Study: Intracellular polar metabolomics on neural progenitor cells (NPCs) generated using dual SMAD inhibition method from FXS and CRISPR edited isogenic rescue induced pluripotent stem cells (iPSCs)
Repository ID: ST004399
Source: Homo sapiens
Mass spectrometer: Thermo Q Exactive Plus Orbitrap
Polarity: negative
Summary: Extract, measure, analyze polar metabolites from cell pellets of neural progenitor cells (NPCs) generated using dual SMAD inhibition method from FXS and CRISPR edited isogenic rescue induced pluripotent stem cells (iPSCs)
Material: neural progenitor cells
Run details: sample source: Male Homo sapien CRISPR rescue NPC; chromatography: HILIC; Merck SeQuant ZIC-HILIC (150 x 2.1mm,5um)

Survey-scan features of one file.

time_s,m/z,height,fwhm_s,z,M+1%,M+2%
511,138.019,1.0e5,13,-,-,-
511,120.995,1.0e5,13,-,-,-
511,170.081,8.3e4,16,-,-,-
511,388.892,8.3e4,33,1,17,-
511,209.056,7.6e4,6,-,-,-
511,254.078,6.6e4,11,-,-,-
512,488.163,5.4e5,9,1,23,6
512,288.066,1.2e5,10,1,15,-
512,635.144,1.2e5,10,1,22,-
513,328.059,5.5e5,13,1,12,3
513,129.031,4.1e5,48,-,-,-
513,320.011,3.3e5,7,-,-,-
513,148.051,2.9e5,6,-,-,-
513,90.985,2.4e5,9,-,-,-
513,243.062,2.3e5,20,-,-,-
513,139.006,2.0e5,17,-,-,-
513,213.089,1.8e5,20,-,-,-
513,137.939,1.7e5,16,-,-,-
513,173.082,1.5e5,9,-,-,-
513,177.040,1.4e5,10,-,-,-
513,150.030,1.0e5,6,-,-,-
513,123.019,1.0e5,9,-,-,-
513,165.066,9.9e4,10,-,-,-
513,189.040,9.8e4,24,-,-,-
513,152.534,9.8e4,10,-,-,-
513,336.899,8.7e4,17,1,23,-
513,111.044,7.9e4,7,-,-,-
513,203.056,7.9e4,10,-,-,-
513,475.966,7.6e4,11,1,21,-
513,158.071,7.3e4,9,-,-,-
513,157.030,6.6e4,10,-,-,-
513,397.989,4.4e5,10,-,-,-
513,382.101,2.2e5,6,1,13,-
513,337.078,1.0e5,9,-,-,-
514,272.089,3.4e5,10,1,12,-
514,146.035,1.8e5,9,-,-,-
514,116.070,1.8e5,110,-,-,-
514,164.045,1.6e5,9,-,-,-
514,103.998,1.4e5,53,-,-,-
514,139.039,1.2e5,60,-,-,-
514,211.073,1.1e5,9,-,-,-
514,191.056,1.1e5,9,-,-,-
514,108.055,1.0e5,6,-,-,-
514,97.180,8.1e4,11,-,-,-
514,379.978,7.6e4,10,-,-,-
514,329.124,7.4e4,34,-,-,-
514,119.060,6.9e4,9,-,-,-
514,519.076,6.6e4,9,-,-,-
516,77.968,5.7e5,104,-,-,-
516,243.044,4.1e5,8,1,12,-
516,96.984,3.8e5,88,-,-,-
516,146.101,1.7e5,7,-,-,-
516,497.095,1.5e5,7,1,15,-
516,72.008,1.3e5,17,-,-,-
516,160.006,1.0e5,7,-,-,-
516,398.988,9.8e4,10,-,-,-
516,137.060,9.5e4,6,-,-,-
516,232.028,8.0e4,13,-,-,-
516,154.086,7.4e4,17,-,-,-
516,337.063,2.5e5,9,-,-,-
517,146.038,6.3e5,9,-,-,-
517,146.050,5.2e5,13,-,-,-
517,146.036,2.6e5,26,-,-,-
517,146.027,2.1e5,10,-,-,-
517,205.159,1.3e5,57,-,-,-
517,185.111,1.3e5,20,-,-,-
517,337.051,9.6e4,9,1,20,13
517,359.045,8.6e4,10,-,-,-
517,331.055,7.8e4,7,-,-,-
518,315.069,1.7e5,9,1,14,12
518,75.027,1.6e5,10,-,-,-
518,218.067,1.6e5,16,-,-,-
518,157.032,1.3e5,6,-,-,-
518,353.028,8.3e4,9,-,-,-
520,173.966,4.6e5,13,-,-,-
520,214.048,4.2e5,9,-,-,-
520,174.052,3.1e5,6,-,-,-
520,343.076,2.8e5,7,-,-,-
520,96.992,1.9e5,14,-,-,-
520,331.046,1.6e5,10,-,-,-
520,78.973,1.0e5,13,-,-,-
521,147.042,3.6e5,13,-,-,-
521,94.976,2.3e5,8,-,-,-
521,202.003,1.5e5,10,-,-,-
521,316.084,1.4e5,9,-,-,-
521,181.013,1.4e5,11,-,-,-
521,97.181,1.2e5,10,-,-,-
522,407.089,7.3e4,8,1,11,-
523,120.065,3.8e5,66,-,-,-
523,196.022,7.8e4,6,-,-,-
524,78.965,5.0e5,83,-,-,-
524,329.112,2.2e5,7,1,6,-
524,137.023,1.3e5,108,-,-,-
524,164.071,1.0e5,6,-,-,-
524,94.984,9.9e4,7,-,-,-
524,74.992,8.7e4,6,-,-,-
524,351.094,8.1e4,11,-,-,-
524,371.071,6.6e4,10,1,12,-
526,92.024,6.4e5,13,-,-,-
526,150.066,3.9e5,13,-,-,-
526,82.040,3.5e5,14,-,-,-
526,110.035,3.0e5,13,-,-,-
526,187.024,2.9e5,30,-,-,-
526,95.024,2.4e5,13,-,-,-
526,139.050,1.7e5,13,-,-,-
526,301.065,1.6e5,10,-,-,-
526,120.019,1.5e5,11,-,-,-
526,70.028,9.0e4,7,-,-,-
527,148.051,6.7e5,11,-,-,-
527,120.055,6.3e5,13,-,-,-
527,136.050,6.3e5,13,-,-,-
527,105.044,6.2e5,11,-,-,-
527,133.051,6.1e5,13,-,-,-
527,159.067,5.6e5,13,-,-,-
527,186.078,5.6e5,13,-,-,-
527,175.061,4.8e5,13,-,-,-
527,147.066,4.7e5,13,-,-,-
527,144.056,3.8e5,11,-,-,-
527,172.062,3.8e5,11,-,-,-
527,198.078,3.2e5,13,-,-,-
527,187.062,3.2e5,13,-,-,-
527,119.024,3.1e5,6,-,-,-
527,184.062,3.0e5,13,-,-,-
527,213.089,2.9e5,7,-,-,-
527,146.071,2.9e5,13,-,-,-
527,190.073,2.5e5,10,-,-,-
527,201.078,2.4e5,13,-,-,-
527,158.046,2.3e5,13,-,-,-
527,225.089,2.2e5,7,-,-,-
527,183.061,2.1e5,16,-,-,-
527,196.062,2.0e5,11,-,-,-
527,212.093,1.8e5,8,-,-,-
527,150.030,1.8e5,13,-,-,-
527,119.060,1.8e5,11,-,-,-
527,228.089,1.7e5,3,-,-,-
527,108.055,1.5e5,14,-,-,-
527,152.046,1.5e5,13,-,-,-
527,169.051,1.4e5,8,-,-,-
527,138.030,1.4e5,13,-,-,-
527,255.100,1.3e5,3,-,-,-
527,199.073,1.1e5,11,-,-,-
527,142.040,1.0e5,7,-,-,-
527,167.034,9.2e4,20,-,-,-
527,253.084,8.9e4,7,-,-,-
527,153.029,8.6e4,6,-,-,-
527,252.100,7.5e4,7,-,-,-
527,251.105,7.2e4,7,-,-,-
527,234.099,7.1e4,4,-,-,-
527,254.104,7.0e4,4,-,-,-
528,168.042,5.4e5,14,-,-,-
528,95.960,4.8e5,16,-,-,-
528,174.016,2.2e5,4,-,-,-
528,116.024,1.8e5,11,-,-,-
528,170.045,1.1e5,31,-,-,-
528,95.012,1.1e5,13,-,-,-
528,155.035,1.0e5,7,-,-,-
529,280.036,1.5e5,12,-,-,-
530,122.984,6.4e5,14,-,-,-
530,162.066,4.1e5,13,-,-,-
530,120.065,3.5e5,57,-,-,-
530,160.051,3.0e5,13,-,-,-
530,173.082,2.6e5,10,-,-,-
530,185.082,2.4e5,7,-,-,-
530,214.073,2.3e5,11,-,-,-
530,133.040,2.1e5,11,-,-,-
530,135.055,2.0e5,13,-,-,-
530,200.094,1.8e5,10,-,-,-
530,174.066,1.7e5,10,-,-,-
530,135.030,1.6e5,7,-,-,-
530,164.045,1.3e5,13,-,-,-
530,239.105,1.3e5,4,-,-,-
530,132.077,1.2e5,10,-,-,-
530,224.094,1.2e5,4,-,-,-
530,226.073,1.2e5,6,-,-,-
530,165.077,1.0e5,9,-,-,-
530,138.019,9.9e4,102,-,-,-
530,135.019,9.2e4,10,-,-,-
530,213.077,8.4e4,14,-,-,-
530,232.084,7.8e4,7,-,-,-
530,227.104,7.6e4,7,-,-,-
530,269.115,7.6e4,7,-,-,-
530,189.040,7.1e4,6,-,-,-
530,267.100,6.6e4,7,-,-,-
530,228.064,1.9e5,14,-,-,-
531,111.019,4.9e5,58,-,-,-
531,290.034,4.0e5,11,1,12,3
531,152.011,3.9e5,14,-,-,-
531,160.060,2.5e5,17,-,-,-
531,117.054,9.7e4,11,-,-,-
531,98.973,7.8e4,7,-,-,-
531,226.048,6.8e4,9,-,-,-
533,287.050,2.8e5,9,1,6,-
533,186.040,2.5e5,11,-,-,-
533,133.026,2.2e5,14,-,-,-
533,154.011,2.2e5,13,-,-,-
533,167.057,1.1e5,6,-,-,-
533,205.960,8.7e4,11,-,-,-
534,122.035,6.9e5,13,-,-,-
534,108.019,4.1e5,13,-,-,-
534,107.024,3.5e5,13,-,-,-
